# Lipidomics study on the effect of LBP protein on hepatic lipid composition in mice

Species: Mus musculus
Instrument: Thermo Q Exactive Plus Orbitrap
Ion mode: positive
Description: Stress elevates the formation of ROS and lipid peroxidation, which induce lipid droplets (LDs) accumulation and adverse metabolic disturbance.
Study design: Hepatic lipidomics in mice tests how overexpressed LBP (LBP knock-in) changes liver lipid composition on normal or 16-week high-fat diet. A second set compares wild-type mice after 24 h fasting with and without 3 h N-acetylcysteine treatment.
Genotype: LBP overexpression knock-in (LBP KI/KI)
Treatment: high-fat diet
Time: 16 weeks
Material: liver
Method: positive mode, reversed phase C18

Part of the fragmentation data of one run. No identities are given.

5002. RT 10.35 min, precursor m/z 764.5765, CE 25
1. 102.129,"100"
2. 184.074,"5"
3. 623.505,"6"

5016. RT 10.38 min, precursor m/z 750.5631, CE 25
1. 88.113,"100"
2. 364.262,"6"
3. 387.290,"18"

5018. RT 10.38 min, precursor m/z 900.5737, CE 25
1. 85.943,"2"
2. 86.097,"15"
3. 95.086,"2"
4. 146.982,"26"
5. 341.305,"4"
6. 489.240,"2"
7. 526.330,"3"
8. 601.519,"9"
9. 603.537,"4"
10. 627.537,"12"
11. 649.519,"96"
12. 773.513,"56"
13. 808.584,"3"
14. 832.586,"100"

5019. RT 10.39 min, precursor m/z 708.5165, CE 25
1. 439.205,"9"
2. 495.267,"81"
3. 551.330,"100"
4. 607.393,"93"
5. 663.456,"70"

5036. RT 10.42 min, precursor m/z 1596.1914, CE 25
1. 86.097,"34"
2. 89.840,"3"
3. 89.952,"4"
4. 146.982,"71"
5. 184.074,"31"
6. 198.090,"12"
7. 465.240,"3"
8. 603.537,"17"
9. 604.541,"14"
10. 625.519,"71"
11. 626.523,"60"
12. 627.526,"7"
13. 749.512,"50"
14. 750.515,"47"
15. 751.519,"7"
16. 786.605,"3"
17. 800.619,"3"
18. 801.624,"3"
19. 808.585,"99"
20. 809.589,"100"
21. 810.593,"21"
22. 1596.180,"5"

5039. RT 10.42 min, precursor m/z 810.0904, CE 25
1. 81.071,"2"
2. 86.097,"25"
3. 87.101,"3"
4. 89.952,"2"
5. 95.086,"3"
6. 146.982,"93"
7. 147.986,"5"
8. 184.074,"5"
9. 465.240,"3"
10. 466.243,"3"
11. 603.537,"5"
12. 604.540,"30"
13. 625.520,"16"
14. 626.522,"100"
15. 627.526,"3"
16. 749.512,"6"
17. 750.515,"61"

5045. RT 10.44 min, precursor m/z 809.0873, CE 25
1. 81.071,"3"
2. 86.097,"27"
3. 95.086,"3"
4. 146.982,"89"
5. 184.074,"2"
6. 465.240,"5"
7. 603.537,"30"
8. 625.519,"100"
9. 626.523,"3"
10. 749.512,"59"

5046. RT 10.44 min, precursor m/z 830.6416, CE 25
1. 86.097,"5"
2. 146.982,"3"
3. 184.074,"100"
4. 502.329,"4"
5. 506.363,"2"
6. 786.604,"18"

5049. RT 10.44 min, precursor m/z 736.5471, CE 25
1. 76.886,"6"
2. 97.128,"6"
3. 105.923,"8"
4. 120.939,"8"
5. 184.074,"100"
6. 185.077,"33"
7. 186.078,"9"
8. 440.220,"9"
9. 495.269,"29"
10. 530.648,"8"
11. 551.328,"33"
12. 590.532,"8"
13. 607.395,"36"
14. 663.455,"32"

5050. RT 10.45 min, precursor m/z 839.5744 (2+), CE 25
1. 86.097,"16"
2. 146.982,"31"
3. 184.074,"31"
4. 185.079,"3"
5. 301.534,"8"
6. 502.330,"23"
7. 506.361,"23"
8. 527.216,"4"
9. 586.285,"19"
10. 603.538,"23"
11. 625.415,"4"
12. 625.520,"52"
13. 654.552,"4"
14. 749.373,"4"
15. 749.514,"42"
16. 765.472,"8"
17. 808.586,"77"
18. 809.599,"6"
19. 810.579,"4"
20. 824.550,"28"
21. 870.556,"100"
22. 983.679,"4"

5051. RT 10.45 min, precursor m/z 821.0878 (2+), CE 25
1. 86.097,"37"
2. 146.982,"74"
3. 184.074,"100"
4. 301.546,"17"
5. 502.330,"20"
6. 503.332,"16"
7. 506.359,"10"
8. 507.365,"9"
9. 603.539,"24"
10. 625.520,"83"
11. 626.529,"22"
12. 649.519,"94"
13. 650.518,"25"
14. 679.564,"20"
15. 749.513,"55"
16. 750.506,"16"
17. 773.511,"52"
18. 774.503,"14"
19. 808.587,"73"
20. 809.585,"24"
21. 832.586,"74"
22. 833.584,"21"

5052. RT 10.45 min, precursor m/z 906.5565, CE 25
1. 86.097,"17"
2. 95.087,"2"
3. 146.982,"41"
4. 184.074,"28"
5. 239.097,"3"
6. 299.062,"3"
7. 355.073,"3"
8. 359.029,"4"
9. 502.331,"7"
10. 506.362,"5"
11. 603.539,"24"
12. 604.542,"4"
13. 605.553,"4"
14. 606.552,"5"
15. 625.400,"3"
16. 625.519,"66"
17. 626.519,"5"
18. 632.574,"3"
19. 749.512,"57"
20. 786.601,"5"
21. 808.586,"100"
22. 809.584,"5"

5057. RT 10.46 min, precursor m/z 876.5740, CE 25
1. 86.097,"12"
2. 146.982,"37"
3. 465.239,"3"
4. 502.332,"3"
5. 577.521,"4"
6. 603.537,"19"
7. 625.519,"65"
8. 749.512,"52"
9. 808.585,"100"

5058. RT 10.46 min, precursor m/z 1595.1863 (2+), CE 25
1. 86.097,"12"
2. 89.840,"3"
3. 146.982,"21"
4. 198.090,"5"
5. 603.537,"8"
6. 625.519,"43"
7. 626.523,"9"
8. 749.512,"41"
9. 750.515,"10"
10. 800.620,"3"
11. 808.585,"100"
12. 809.588,"26"
13. 1595.182,"7"

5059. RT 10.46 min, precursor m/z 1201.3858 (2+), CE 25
1. 86.097,"13"
2. 89.840,"3"
3. 146.982,"27"
4. 198.090,"2"
5. 603.537,"11"
6. 625.519,"49"
7. 626.523,"9"
8. 749.512,"46"
9. 750.515,"8"
10. 808.585,"100"
11. 809.588,"20"
12. 1594.182,"5"
13. 1595.176,"3"

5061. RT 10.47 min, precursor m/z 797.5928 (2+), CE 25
1. 86.097,"10"
2. 146.982,"14"
3. 170.058,"4"
4. 184.074,"100"
5. 301.537,"4"
6. 341.305,"4"
7. 342.311,"4"
8. 502.331,"18"
9. 506.362,"7"
10. 603.538,"8"
11. 625.520,"23"
12. 627.535,"2"
13. 628.541,"19"
14. 749.513,"20"
15. 786.604,"18"
16. 797.591,"4"
17. 808.584,"35"

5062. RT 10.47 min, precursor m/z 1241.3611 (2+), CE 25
1. 86.097,"30"
2. 146.982,"46"
3. 184.074,"9"
4. 198.090,"8"
5. 502.331,"44"
6. 503.334,"13"
7. 506.363,"15"
8. 602.240,"8"
9. 603.537,"18"
10. 604.544,"8"
11. 625.520,"62"
12. 626.523,"28"
13. 749.513,"47"
14. 750.516,"25"
15. 808.586,"100"
16. 809.590,"54"
17. 810.589,"11"
18. 840.526,"13"
19. 886.524,"14"
20. 887.524,"9"
21. 1672.119,"11"
22. 1673.128,"18"

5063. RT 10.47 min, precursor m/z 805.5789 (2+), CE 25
1. 86.097,"21"
2. 89.506,"5"
3. 362.177,"6"
4. 443.256,"6"
5. 447.289,"6"
6. 502.332,"100"
7. 504.314,"7"
8. 506.363,"81"
9. 521.305,"9"
10. 577.521,"5"
11. 603.537,"31"
12. 622.492,"9"
13. 663.441,"35"
14. 664.277,"12"
15. 665.460,"13"
16. 765.477,"11"
17. 805.576,"92"
18. 820.522,"15"
19. 824.554,"38"
20. 948.547,"13"
21. 1104.788,"16"
22. 1108.825,"26"

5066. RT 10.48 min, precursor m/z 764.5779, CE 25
1. 102.129,"100"

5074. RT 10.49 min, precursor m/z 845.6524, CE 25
1. 86.097,"4"
2. 184.074,"100"
3. 185.077,"3"
4. 786.604,"15"
5. 787.608,"4"

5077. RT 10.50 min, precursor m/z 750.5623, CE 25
1. 88.113,"100"

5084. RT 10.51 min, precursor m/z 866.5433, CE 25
1. 86.097,"10"
2. 95.087,"3"
3. 146.982,"32"
4. 184.074,"3"
5. 335.896,"2"
6. 369.169,"2"
7. 456.156,"2"
8. 465.243,"3"
9. 603.538,"15"
10. 625.520,"51"
11. 681.579,"3"
12. 749.512,"47"
13. 763.462,"2"
14. 808.586,"100"
15. 816.564,"3"

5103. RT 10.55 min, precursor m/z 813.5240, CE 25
1. 86.097,"5"
2. 125.001,"3"
3. 167.980,"4"
4. 184.074,"100"
5. 185.078,"12"
6. 529.251,"2"
7. 813.518,"49"

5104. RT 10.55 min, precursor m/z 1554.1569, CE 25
1. 86.097,"3"
2. 184.074,"100"
3. 185.077,"3"
4. 786.604,"19"
5. 787.608,"5"

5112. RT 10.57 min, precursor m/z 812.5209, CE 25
1. 86.097,"4"
2. 125.000,"3"
3. 167.980,"3"
4. 184.074,"100"
5. 185.078,"6"
6. 463.224,"4"
7. 528.248,"4"
8. 627.538,"3"
9. 812.514,"49"

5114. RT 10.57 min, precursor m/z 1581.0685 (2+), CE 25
1. 90.277,"3"
2. 184.074,"11"
3. 627.537,"3"
4. 649.519,"4"
5. 790.539,"5"
6. 812.519,"100"
7. 813.523,"22"

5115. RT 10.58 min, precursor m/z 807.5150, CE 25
1. 86.097,"4"
2. 125.000,"3"
3. 136.941,"6"
4. 161.972,"5"
5. 179.983,"52"
6. 184.074,"100"
7. 185.077,"10"
8. 341.307,"4"
9. 342.310,"2"
10. 343.196,"42"
11. 344.199,"34"
12. 361.207,"4"
13. 477.233,"9"
14. 478.233,"10"
15. 479.188,"6"
16. 480.194,"5"
17. 624.504,"3"
18. 628.535,"3"
19. 666.483,"8"
20. 763.462,"6"
21. 764.468,"70"
22. 807.514,"81"

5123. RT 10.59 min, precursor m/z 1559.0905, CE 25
1. 87.835,"3"
2. 120.967,"15"
3. 164.009,"42"
4. 341.306,"6"
5. 463.224,"3"
6. 627.538,"12"
7. 628.541,"3"
8. 649.519,"82"
9. 650.523,"19"
10. 667.529,"3"
11. 747.496,"36"
12. 748.500,"9"
13. 790.538,"100"
14. 791.542,"29"
15. 812.520,"2"

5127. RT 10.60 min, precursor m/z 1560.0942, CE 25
1. 87.835,"3"
2. 87.946,"3"
3. 120.967,"24"
4. 145.998,"3"
5. 164.009,"60"
6. 341.306,"8"
7. 342.310,"2"
8. 443.255,"3"
9. 463.223,"4"
10. 627.538,"13"
11. 628.541,"11"
12. 649.519,"82"
13. 650.523,"74"
14. 651.526,"9"
15. 667.530,"3"
16. 668.533,"3"
17. 747.496,"33"
18. 748.500,"32"
19. 749.502,"4"
20. 790.539,"97"
21. 791.542,"100"
22. 792.546,"14"

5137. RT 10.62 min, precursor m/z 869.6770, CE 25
1. 95.087,"2"
2. 102.129,"100"
3. 109.102,"2"
4. 184.074,"9"
5. 203.181,"4"
6. 341.306,"25"
7. 359.170,"8"
8. 360.171,"6"
9. 627.418,"3"
10. 627.538,"92"
11. 763.461,"3"

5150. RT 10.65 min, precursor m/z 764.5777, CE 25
1. 102.129,"100"
2. 623.509,"2"

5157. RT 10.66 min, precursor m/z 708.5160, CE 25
1. 197.211,"2"
2. 229.090,"2"
3. 259.868,"2"
4. 262.260,"2"
5. 439.201,"11"
6. 495.268,"83"
7. 495.351,"4"
8. 524.336,"2"
9. 551.330,"100"
10. 551.427,"4"
11. 607.393,"93"
12. 640.506,"16"
13. 663.456,"70"

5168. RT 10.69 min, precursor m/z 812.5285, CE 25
1. 86.097,"4"
2. 125.001,"2"
3. 184.074,"100"

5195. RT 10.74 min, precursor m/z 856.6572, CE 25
1. 86.098,"5"
2. 113.841,"2"
3. 146.983,"6"
4. 167.981,"3"
5. 168.019,"2"
6. 184.074,"77"
7. 439.224,"6"
8. 483.162,"2"
9. 628.546,"2"
10. 643.534,"3"
11. 673.519,"11"
12. 745.478,"3"
13. 747.919,"2"
14. 769.482,"3"
15. 788.522,"100"
16. 797.514,"4"
17. 812.620,"13"

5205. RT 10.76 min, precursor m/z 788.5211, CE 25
1. 86.097,"3"
2. 125.001,"2"
3. 167.980,"7"
4. 184.074,"64"
5. 185.078,"12"
6. 185.991,"3"
7. 186.078,"3"
8. 325.213,"2"
9. 329.247,"2"
10. 439.223,"7"
11. 443.256,"3"
12. 504.249,"8"
13. 508.277,"3"
14. 745.477,"3"
15. 788.519,"100"

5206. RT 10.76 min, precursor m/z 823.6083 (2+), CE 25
1. 86.097,"14"
2. 146.982,"21"
3. 184.074,"100"
4. 301.551,"6"
5. 352.062,"12"
6. 430.712,"6"
7. 482.409,"7"
8. 506.363,"6"
9. 528.344,"11"
10. 550.492,"8"
11. 629.557,"11"
12. 640.537,"16"
13. 651.531,"21"
14. 764.526,"13"
15. 768.531,"6"
16. 775.524,"11"
17. 812.506,"11"
18. 823.614,"18"
19. 834.605,"35"
20. 1154.672,"6"
21. 1372.907,"7"
22. 1603.660,"7"

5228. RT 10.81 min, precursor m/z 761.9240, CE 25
1. 86.097,"4"
2. 125.001,"2"
3. 184.074,"100"
4. 185.078,"14"
5. 352.063,"11"
6. 761.922,"10"

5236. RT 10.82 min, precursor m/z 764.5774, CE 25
1. 102.129,"100"
2. 184.074,"7"
3. 623.504,"4"

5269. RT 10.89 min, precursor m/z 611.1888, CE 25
1. 91.058,"13"
2. 95.086,"5"
3. 167.056,"12"
4. 221.086,"4"
5. 239.096,"30"
6. 240.096,"16"
7. 285.012,"17"
8. 286.011,"16"
9. 299.063,"21"
10. 300.063,"19"
11. 313.274,"11"
12. 314.278,"5"
13. 343.211,"4"
14. 355.071,"68"
15. 356.072,"100"
16. 373.080,"7"
17. 374.081,"8"
18. 416.041,"6"
19. 418.992,"4"
20. 419.996,"10"
21. 575.502,"12"
22. 611.185,"9"

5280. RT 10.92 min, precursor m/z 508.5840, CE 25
1. 110.915,"1"
2. 127.141,"1"
3. 127.150,"1"
4. 213.869,"1"
5. 304.850,"1"
6. 359.363,"1"
7. 434.834,"1"
8. 508.584,"100"

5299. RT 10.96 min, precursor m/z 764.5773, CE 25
1. 102.129,"100"
2. 227.137,"4"
3. 623.506,"5"

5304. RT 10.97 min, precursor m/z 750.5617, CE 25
1. 88.113,"100"

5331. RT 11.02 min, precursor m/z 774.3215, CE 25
1. 184.074,"12"
2. 314.306,"100"
3. 774.321,"12"

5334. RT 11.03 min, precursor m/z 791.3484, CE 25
1. 120.967,"11"
2. 124.924,"4"
3. 164.009,"20"
4. 184.075,"12"
5. 195.829,"3"
6. 201.042,"4"
7. 271.092,"3"
8. 314.307,"100"
9. 341.304,"5"
10. 381.818,"4"
11. 396.800,"3"
12. 439.074,"4"
13. 605.554,"14"
14. 649.520,"28"
15. 650.523,"12"
16. 747.484,"9"
17. 774.319,"39"

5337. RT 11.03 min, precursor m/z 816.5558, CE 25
1. 75.058,"3"
2. 120.967,"20"
3. 145.999,"2"
4. 164.009,"35"
5. 184.075,"4"
6. 229.906,"2"
7. 443.256,"3"
8. 489.238,"5"
9. 653.553,"19"
10. 675.536,"100"
11. 675.673,"3"
12. 693.547,"5"
13. 773.511,"36"
14. 816.551,"58"

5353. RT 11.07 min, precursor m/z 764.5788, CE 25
1. 102.129,"100"
2. 184.074,"4"
3. 623.502,"4"

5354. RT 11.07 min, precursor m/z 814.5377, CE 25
1. 86.097,"3"
2. 109.102,"2"
3. 125.001,"1"
4. 167.980,"7"
5. 184.074,"59"
6. 185.078,"12"
7. 185.991,"3"
8. 186.078,"4"
9. 227.138,"2"
10. 329.244,"2"
11. 351.227,"2"
12. 443.257,"2"
13. 465.239,"7"
14. 467.374,"4"
15. 508.279,"4"
16. 530.263,"8"
17. 771.498,"3"
18. 814.534,"100"

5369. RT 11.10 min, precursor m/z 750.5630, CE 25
1. 88.113,"100"
2. 227.060,"7"
3. 596.556,"3"
4. 750.553,"4"

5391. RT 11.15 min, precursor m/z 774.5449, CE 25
1. 79.055,"3"
2. 81.071,"4"
3. 93.071,"3"
4. 95.086,"4"
5. 109.102,"3"
6. 120.967,"31"
7. 121.102,"3"
8. 135.118,"3"
9. 145.998,"9"
10. 164.009,"51"
11. 176.994,"3"
12. 184.074,"19"
13. 307.301,"12"
14. 314.307,"21"
15. 414.272,"6"
16. 445.272,"5"
17. 463.224,"22"
18. 611.548,"7"
19. 633.524,"51"
20. 651.533,"7"
21. 731.501,"100"
22. 774.544,"73"

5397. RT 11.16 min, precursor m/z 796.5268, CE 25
1. 124.938,"2"
2. 167.980,"8"
3. 184.074,"4"
4. 185.991,"3"
5. 199.122,"1"
6. 199.143,"1"
7. 226.020,"1"
8. 229.890,"1"
9. 349.215,"1"
10. 449.240,"1"
11. 482.819,"1"
12. 655.563,"3"
13. 678.189,"1"
14. 753.480,"5"
15. 775.769,"1"
16. 796.524,"100"

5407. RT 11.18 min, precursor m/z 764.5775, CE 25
1. 102.129,"100"
2. 184.074,"24"
3. 185.077,"4"
4. 186.079,"2"
5. 623.506,"3"

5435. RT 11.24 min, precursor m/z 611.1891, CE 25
1. 81.071,"4"
2. 91.058,"16"
3. 167.056,"11"
4. 221.084,"6"
5. 239.096,"34"
6. 240.097,"19"
7. 285.011,"16"
8. 286.012,"17"
9. 299.063,"24"
10. 300.063,"22"
11. 311.258,"4"
12. 313.275,"9"
13. 337.276,"4"
14. 339.289,"5"
15. 355.071,"75"
16. 356.072,"100"
17. 373.084,"6"
18. 374.081,"9"
19. 416.038,"14"
20. 419.002,"5"
21. 419.998,"12"
22. 575.501,"12"

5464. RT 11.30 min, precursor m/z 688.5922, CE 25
1. 89.060,"53"
2. 102.128,"86"
3. 133.086,"49"
4. 356.071,"33"
5. 360.030,"45"
6. 361.029,"100"
7. 368.339,"37"

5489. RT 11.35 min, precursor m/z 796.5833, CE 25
1. 81.071,"4"
2. 83.087,"2"
3. 85.102,"2"
4. 86.097,"2"
5. 91.055,"3"
6. 95.086,"5"
7. 105.071,"3"
8. 109.102,"3"
9. 119.086,"3"
10. 133.102,"2"
11. 146.982,"5"
12. 184.074,"2"
13. 203.180,"3"
14. 358.312,"2"
15. 598.555,"7"
16. 627.535,"4"
17. 655.569,"100"
18. 722.550,"6"
19. 751.527,"2"
20. 781.624,"4"

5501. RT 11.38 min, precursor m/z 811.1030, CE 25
1. 86.097,"26"
2. 90.064,"3"
3. 95.086,"2"
4. 146.982,"97"
5. 184.074,"13"
6. 467.255,"5"
7. 605.553,"38"
8. 627.534,"100"
9. 751.527,"69"

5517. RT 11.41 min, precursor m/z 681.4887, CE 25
1. 88.113,"51"
2. 104.911,"42"
3. 118.145,"46"
4. 207.993,"41"
5. 419.144,"47"
6. 496.267,"47"
7. 506.115,"41"
8. 546.122,"45"
9. 558.420,"46"
10. 681.486,"100"

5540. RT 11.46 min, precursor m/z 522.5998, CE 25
1. 522.416,"1"
2. 522.450,"1"
3. 522.599,"100"
4. 522.747,"1"
5. 522.786,"1"

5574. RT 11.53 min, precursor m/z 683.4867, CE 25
1. 90.978,"4"
2. 615.499,"100"

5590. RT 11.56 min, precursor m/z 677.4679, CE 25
1. 82.946,"3"
2. 84.912,"5"
3. 98.976,"3"
4. 230.113,"3"
5. 295.196,"3"
6. 304.109,"2"
7. 311.192,"4"
8. 313.206,"10"
9. 319.195,"95"
10. 319.238,"3"
11. 331.216,"4"
12. 337.206,"100"
13. 339.221,"8"
14. 360.221,"6"
15. 367.162,"3"
16. 375.222,"46"
17. 379.253,"6"
18. 393.232,"20"
19. 460.931,"2"
20. 571.441,"5"
21. 581.681,"2"
22. 631.466,"27"

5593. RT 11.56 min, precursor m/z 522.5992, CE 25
1. 130.644,"1"
2. 522.599,"100"
